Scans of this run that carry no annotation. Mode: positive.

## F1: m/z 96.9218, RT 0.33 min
        MZ  abundance
    80.050          9
    82.053         31
    96.922        100

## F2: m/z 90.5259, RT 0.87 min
        MZ  abundance
    79.018        100
    88.023         45

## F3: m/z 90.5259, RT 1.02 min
        MZ  abundance
    79.018        100
    88.023         47

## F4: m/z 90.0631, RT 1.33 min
        MZ  abundance
    79.018        100
    87.004          8
    88.023         41
    90.063         20

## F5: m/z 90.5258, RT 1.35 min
        MZ  abundance
    79.018        100
    88.023         35

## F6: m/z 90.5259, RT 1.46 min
        MZ  abundance
    79.018        100
    88.023         48

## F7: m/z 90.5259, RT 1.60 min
        MZ  abundance
    79.018        100
    88.023         43

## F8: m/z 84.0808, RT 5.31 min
        MZ  abundance
    84.045        100
    84.081         42

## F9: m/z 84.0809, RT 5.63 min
        MZ  abundance
    84.045        100
    84.056         17
    84.081         45

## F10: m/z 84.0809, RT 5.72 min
        MZ  abundance
    78.739          4
    84.081        100

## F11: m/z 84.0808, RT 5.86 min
        MZ  abundance
    77.109          5
    84.081        100

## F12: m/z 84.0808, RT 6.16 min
        MZ  abundance
    76.865          4
    84.081        100

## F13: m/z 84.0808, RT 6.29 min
        MZ  abundance
    84.045        100
    84.056         21
    84.081         82

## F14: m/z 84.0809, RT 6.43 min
        MZ  abundance
    80.929          4
    84.081        100

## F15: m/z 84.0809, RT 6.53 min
        MZ  abundance
    84.045         96
    84.056         33
    84.064         22
    84.081        100

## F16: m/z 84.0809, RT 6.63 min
        MZ  abundance
    84.045         94
    84.056         34
    84.064         19
    84.081        100

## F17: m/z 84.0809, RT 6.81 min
        MZ  abundance
    84.044         68
    84.056         44
    84.064         26
    84.081        100

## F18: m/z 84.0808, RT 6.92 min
        MZ  abundance
    82.065          3
    84.081        100

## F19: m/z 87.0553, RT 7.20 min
        MZ  abundance
    78.108          2
    87.055        100

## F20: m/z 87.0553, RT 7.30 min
        MZ  abundance
    87.055        100
    87.092         11

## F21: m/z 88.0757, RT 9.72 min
        MZ  abundance
    88.022          1
    88.039          2
    88.052          3
    88.059         13
    88.076        100
    88.112         33

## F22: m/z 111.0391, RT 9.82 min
        MZ  abundance
    79.018          9
    87.004         29
    88.004        100
    97.010         47
    99.013          4

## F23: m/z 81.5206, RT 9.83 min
        MZ  abundance
    79.018        100
    79.054         35

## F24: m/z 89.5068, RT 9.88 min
        MZ  abundance
    77.999          8
    87.004        100

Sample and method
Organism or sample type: Homo sapiens
Instrument: Q Exactive
Material: tooth powder
Extract: methanol-water (1:1)
Clinical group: no disease reported
Method: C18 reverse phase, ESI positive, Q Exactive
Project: phase2 1000 teeth
Tags: Teeth, Stains
